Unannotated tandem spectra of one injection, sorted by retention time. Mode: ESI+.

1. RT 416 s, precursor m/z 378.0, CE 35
310.0:100

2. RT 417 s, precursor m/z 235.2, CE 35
86.1:100

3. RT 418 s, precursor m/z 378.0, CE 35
310.0:100

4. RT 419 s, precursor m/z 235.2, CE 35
86.1:100

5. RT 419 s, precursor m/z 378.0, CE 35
310.0:100

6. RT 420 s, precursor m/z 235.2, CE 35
86.1:100

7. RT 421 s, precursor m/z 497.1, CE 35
175.1:5 307.1:100 327.1:4 345.1:29 349.1:9 405.2:3 421.2:9 451.2:4 453.3:3 479.2:10

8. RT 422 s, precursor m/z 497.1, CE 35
175.2:5 307.1:100 327.1:4 345.1:28 349.2:10 405.3:4 421.1:9 451.3:3 453.2:3 479.1:11

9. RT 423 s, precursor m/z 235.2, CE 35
86.1:100

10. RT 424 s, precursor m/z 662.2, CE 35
259.0:11 269.1:10 287.0:49 305.1:61 323.0:24 415.0:18 450.9:23 478.9:100 608.7:19 626.8:18

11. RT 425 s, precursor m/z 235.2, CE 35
86.1:100

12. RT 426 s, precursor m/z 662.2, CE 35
259.0:12 269.2:20 287.0:53 305.1:61 323.0:29 333.1:14 450.4:13 451.0:14 478.8:100 608.8:16

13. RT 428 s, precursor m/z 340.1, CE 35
157.1:9 171.1:9 175.0:56 178.0:2 189.1:37 269.0:2 287.0:17 304.2:7 305.0:14 322.1:100

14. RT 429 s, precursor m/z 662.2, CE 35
287.2:56 305.1:65 323.1:25 415.0:26 448.4:17 451.1:22 478.7:100 530.2:40 608.7:30 644.3:43

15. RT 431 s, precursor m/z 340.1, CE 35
157.1:9 171.1:9 175.0:50 178.1:2 189.0:33 269.0:2 287.0:17 304.7:20 308.1:3 322.1:100

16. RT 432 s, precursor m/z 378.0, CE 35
310.0:100

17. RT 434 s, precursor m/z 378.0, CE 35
309.9:100

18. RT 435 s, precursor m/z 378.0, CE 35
310.0:100

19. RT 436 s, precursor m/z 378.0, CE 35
310.0:100

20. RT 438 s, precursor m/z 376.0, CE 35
308.0:100

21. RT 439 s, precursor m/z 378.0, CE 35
310.0:100

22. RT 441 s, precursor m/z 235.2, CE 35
86.1:100

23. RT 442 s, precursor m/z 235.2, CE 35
86.1:100

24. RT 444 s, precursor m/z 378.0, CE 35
310.0:100

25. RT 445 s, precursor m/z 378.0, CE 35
310.0:100

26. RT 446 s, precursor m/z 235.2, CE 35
86.1:100

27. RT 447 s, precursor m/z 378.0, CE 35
310.0:100

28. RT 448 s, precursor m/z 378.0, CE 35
310.0:100

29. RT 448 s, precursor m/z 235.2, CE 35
86.1:100

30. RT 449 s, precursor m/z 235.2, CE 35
86.1:100

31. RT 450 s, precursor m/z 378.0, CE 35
310.0:100

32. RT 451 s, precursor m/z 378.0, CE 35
310.0:100

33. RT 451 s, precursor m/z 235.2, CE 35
86.1:100

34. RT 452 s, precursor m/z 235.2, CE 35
86.1:100

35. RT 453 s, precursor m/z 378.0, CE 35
310.0:100

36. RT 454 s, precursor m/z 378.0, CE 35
310.0:100

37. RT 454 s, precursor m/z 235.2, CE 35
86.1:100

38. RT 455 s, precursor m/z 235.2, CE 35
86.1:100

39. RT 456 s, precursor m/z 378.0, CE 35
310.0:100

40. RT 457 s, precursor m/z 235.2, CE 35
86.1:100

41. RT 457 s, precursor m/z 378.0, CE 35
310.0:100

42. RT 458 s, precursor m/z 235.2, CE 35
86.2:100

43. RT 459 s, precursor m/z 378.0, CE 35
310.0:100

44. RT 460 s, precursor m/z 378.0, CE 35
310.0:100

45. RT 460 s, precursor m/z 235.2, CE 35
86.1:100

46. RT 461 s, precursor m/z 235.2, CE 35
86.1:100

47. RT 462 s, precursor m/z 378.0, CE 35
310.0:100

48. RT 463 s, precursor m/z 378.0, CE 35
310.0:100

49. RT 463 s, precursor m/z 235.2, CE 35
86.1:100

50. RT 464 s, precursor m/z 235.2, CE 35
86.1:100

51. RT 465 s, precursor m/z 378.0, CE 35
310.0:100

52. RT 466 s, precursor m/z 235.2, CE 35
86.1:100

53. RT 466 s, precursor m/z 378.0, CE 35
310.0:100

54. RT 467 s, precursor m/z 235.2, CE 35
86.1:100

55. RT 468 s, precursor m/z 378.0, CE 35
310.0:100

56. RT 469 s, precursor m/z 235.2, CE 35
86.1:100

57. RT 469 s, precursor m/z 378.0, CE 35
310.0:100

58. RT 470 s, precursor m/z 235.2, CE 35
86.1:100

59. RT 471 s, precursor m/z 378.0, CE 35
310.0:100

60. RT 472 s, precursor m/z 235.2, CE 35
86.1:100

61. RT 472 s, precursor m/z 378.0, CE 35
310.0:100

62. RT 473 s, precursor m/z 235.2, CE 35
86.1:100

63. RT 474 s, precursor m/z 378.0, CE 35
310.0:100

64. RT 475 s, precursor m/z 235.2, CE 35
86.1:100

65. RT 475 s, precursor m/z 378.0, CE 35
309.9:100

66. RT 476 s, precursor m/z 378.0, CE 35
310.0:100

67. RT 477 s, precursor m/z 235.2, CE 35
86.1:100

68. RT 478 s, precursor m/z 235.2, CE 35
86.1:100

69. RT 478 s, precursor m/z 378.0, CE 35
310.0:100

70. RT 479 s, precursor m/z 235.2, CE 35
86.2:100

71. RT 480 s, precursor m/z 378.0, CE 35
310.0:100

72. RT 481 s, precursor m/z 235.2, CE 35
86.1:100

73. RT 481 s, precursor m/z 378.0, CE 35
310.0:100

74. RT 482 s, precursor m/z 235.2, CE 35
86.1:100

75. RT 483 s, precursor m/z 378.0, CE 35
310.0:100

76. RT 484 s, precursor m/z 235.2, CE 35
86.1:100

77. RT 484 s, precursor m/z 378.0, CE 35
310.0:100

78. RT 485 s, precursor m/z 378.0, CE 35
310.0:100

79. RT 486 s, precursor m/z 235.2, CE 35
86.1:100

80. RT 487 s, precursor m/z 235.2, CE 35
86.1:100

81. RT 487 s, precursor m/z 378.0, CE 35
309.9:100

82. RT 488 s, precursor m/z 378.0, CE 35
310.0:100

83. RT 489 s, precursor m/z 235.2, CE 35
86.2:100

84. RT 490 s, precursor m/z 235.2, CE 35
86.1:100

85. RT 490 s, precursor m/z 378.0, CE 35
310.0:100

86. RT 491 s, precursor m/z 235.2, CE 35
86.1:100

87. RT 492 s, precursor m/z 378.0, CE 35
310.0:100

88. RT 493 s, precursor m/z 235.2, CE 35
86.1:100

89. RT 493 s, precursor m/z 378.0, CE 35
310.0:100

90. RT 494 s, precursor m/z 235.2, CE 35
86.1:100

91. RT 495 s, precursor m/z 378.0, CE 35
310.0:100

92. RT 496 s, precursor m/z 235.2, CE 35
86.1:100

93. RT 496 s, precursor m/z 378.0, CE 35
310.0:100

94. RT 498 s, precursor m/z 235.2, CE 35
86.1:100

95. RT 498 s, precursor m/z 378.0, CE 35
310.0:100

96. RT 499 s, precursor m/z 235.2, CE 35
86.1:100

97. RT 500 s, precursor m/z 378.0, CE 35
310.0:100

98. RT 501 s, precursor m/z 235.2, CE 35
86.1:100 189.1:1

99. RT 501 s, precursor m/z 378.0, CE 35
310.0:100

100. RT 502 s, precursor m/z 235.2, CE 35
86.1:100

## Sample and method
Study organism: Hevea brasiliensis
Acquired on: LTQ-FT (Thermo Fisher Scientific)
Sample: tissue: leaf; isolate: KDRI2022_MSR1_SSP002; organism: Hevea brasiliensis
Study: Hevea brasiliensis leaf metabolite analysis
Accession: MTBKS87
